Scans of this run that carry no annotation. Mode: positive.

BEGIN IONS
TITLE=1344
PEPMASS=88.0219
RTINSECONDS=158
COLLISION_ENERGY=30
69.0705 43
70.0662 999
72.9988 85
END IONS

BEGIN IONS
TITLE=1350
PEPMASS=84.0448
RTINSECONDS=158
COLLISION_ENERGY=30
55.0551 15
56.0502 192
84.0454 999
END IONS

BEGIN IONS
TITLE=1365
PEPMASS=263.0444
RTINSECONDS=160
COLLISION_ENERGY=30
86.0969 955
132.1017 999
158.0265 42
END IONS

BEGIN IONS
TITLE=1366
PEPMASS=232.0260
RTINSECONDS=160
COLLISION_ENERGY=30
86.0970 999
174.1290 41
188.0361 96
204.0322 78
232.0269 69
END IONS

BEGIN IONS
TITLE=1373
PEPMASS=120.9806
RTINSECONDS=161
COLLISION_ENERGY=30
56.0502 554
74.0610 865
84.9606 999
93.0707 292
102.0552 268
END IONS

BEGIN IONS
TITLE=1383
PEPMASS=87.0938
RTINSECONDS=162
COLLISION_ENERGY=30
53.0032 356
69.0707 995
70.0662 999
END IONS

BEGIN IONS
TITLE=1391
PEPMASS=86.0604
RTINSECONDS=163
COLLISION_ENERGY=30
53.0032 720
58.0659 532
68.0004 376
69.0707 999
END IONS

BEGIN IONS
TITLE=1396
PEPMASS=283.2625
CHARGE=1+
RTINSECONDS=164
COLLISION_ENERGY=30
57.0709 385
69.0707 376
81.0707 366
83.0862 344
86.0970 321
95.0863 472
97.1017 355
109.1014 390
121.1010 375
283.2621 999
END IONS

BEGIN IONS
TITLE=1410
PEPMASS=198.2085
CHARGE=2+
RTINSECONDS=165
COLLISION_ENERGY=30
58.0660 971
74.0971 380
100.0761 173
138.0668 140
140.1439 999
141.1470 119
180.0762 118
198.2086 191
256.2750 686
282.2892 144
END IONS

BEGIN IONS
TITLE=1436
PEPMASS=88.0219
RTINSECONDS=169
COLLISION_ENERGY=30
69.0706 72
70.0662 999
72.9987 74
END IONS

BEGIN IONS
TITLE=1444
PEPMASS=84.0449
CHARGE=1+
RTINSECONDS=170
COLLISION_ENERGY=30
55.0552 14
56.0503 193
84.0454 999
END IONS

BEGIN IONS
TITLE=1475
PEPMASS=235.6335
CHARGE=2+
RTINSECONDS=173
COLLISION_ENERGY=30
70.0658 999
70.2976 153
97.7282 68
116.0710 133
129.1025 344
179.1061 46
190.1224 45
227.1020 50
235.6352 138
240.1350 288
END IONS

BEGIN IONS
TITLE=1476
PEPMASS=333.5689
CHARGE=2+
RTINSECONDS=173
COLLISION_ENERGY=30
97.0291 192
98.9845 75
125.0714 101
136.0622 999
216.0300 75
232.0840 107
302.0403 317
320.0539 365
330.0580 74
338.0662 89
END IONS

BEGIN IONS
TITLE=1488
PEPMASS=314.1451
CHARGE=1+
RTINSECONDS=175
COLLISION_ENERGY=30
137.0462 999
END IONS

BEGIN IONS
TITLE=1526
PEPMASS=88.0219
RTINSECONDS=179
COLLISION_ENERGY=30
69.0706 41
70.0662 999
72.9988 80
END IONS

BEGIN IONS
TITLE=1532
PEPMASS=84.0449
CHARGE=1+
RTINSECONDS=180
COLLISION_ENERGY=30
55.0551 18
56.0503 205
84.0454 999
END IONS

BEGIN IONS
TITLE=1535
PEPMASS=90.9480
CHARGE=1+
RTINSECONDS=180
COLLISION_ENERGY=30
55.9354 41
60.0451 45
70.0662 79
72.0818 999
72.9380 144
73.0846 57
END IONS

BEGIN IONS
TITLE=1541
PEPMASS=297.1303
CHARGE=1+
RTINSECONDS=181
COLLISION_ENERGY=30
76.0224 151
130.0326 83
136.0624 77
148.0427 999
149.0464 113
176.0383 852
177.0421 93
233.0588 135
260.1397 58
278.1518 60
END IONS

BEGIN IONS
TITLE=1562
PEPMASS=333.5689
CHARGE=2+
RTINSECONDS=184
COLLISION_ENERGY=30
97.0291 117
125.0714 63
136.0622 999
216.0300 84
232.0835 120
301.0621 68
302.0449 316
320.0546 293
338.0662 83
348.0694 82
END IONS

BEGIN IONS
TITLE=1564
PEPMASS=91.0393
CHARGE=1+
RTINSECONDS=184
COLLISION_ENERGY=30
58.8990 49
60.0456 61
65.0395 50
70.0662 128
72.0817 999
72.9379 154
END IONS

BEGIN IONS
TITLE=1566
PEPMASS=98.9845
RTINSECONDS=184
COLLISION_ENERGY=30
55.0551 9
70.0656 13
71.0499 29
72.0457 9
79.0549 12
81.0707 17
85.8731 8
98.9845 999
END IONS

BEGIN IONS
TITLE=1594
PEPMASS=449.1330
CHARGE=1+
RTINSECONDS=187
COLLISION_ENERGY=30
76.0223 342
88.0222 267
114.0553 210
142.0493 290
162.0217 397
179.0490 999
191.0478 813
233.0583 290
308.0893 134
374.0985 130
END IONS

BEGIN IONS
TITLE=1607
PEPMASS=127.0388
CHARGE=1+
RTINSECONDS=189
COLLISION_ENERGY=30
55.0551 65
56.0506 112
71.0499 91
81.0707 59
82.0656 161
83.0503 88
84.0812 71
85.0511 64
109.0290 192
127.0392 999
END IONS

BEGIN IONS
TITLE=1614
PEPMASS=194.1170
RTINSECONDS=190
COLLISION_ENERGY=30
76.0224 608
105.0011 123
122.0277 999
130.0325 130
148.0427 580
176.0382 84
194.1175 64
END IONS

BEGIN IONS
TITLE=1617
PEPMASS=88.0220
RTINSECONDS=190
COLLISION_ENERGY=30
69.0705 40
70.0662 999
72.9987 80
END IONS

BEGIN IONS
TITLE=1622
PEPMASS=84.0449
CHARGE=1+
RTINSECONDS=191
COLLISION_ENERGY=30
55.0551 12
56.0503 197
84.0454 999
END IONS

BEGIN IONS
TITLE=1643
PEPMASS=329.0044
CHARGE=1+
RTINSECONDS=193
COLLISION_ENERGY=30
70.0661 123
98.9844 999
116.0710 41
174.9927 95
176.9903 55
185.0923 216
196.0612 51
213.0880 97
END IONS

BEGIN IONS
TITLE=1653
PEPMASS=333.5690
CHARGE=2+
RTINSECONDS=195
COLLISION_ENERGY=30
69.7812 136
97.0290 181
136.0623 999
216.0297 184
232.0850 100
302.0399 405
320.0541 297
330.0580 91
338.0657 262
348.0693 126
END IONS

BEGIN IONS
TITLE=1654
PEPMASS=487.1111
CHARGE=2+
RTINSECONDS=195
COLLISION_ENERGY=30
70.8679 182
136.0623 866
162.0218 215
179.0490 643
233.0595 192
302.0408 999
308.0896 380
320.0538 297
348.0686 281
514.0537 295
END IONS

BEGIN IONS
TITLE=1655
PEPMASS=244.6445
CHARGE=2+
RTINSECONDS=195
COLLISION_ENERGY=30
70.0662 281
71.5226 136
84.0454 140
86.0969 999
113.0351 142
197.1279 205
229.9295 124
246.1571 218
253.1677 133
375.1986 525
END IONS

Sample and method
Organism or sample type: Homo sapiens
Instrument: Agilent 6545 QTOF
Strain: MDA-MB-231
Material: breast cancer cells
Extract: 80% methanol
Genotype: control (empty vector)
Run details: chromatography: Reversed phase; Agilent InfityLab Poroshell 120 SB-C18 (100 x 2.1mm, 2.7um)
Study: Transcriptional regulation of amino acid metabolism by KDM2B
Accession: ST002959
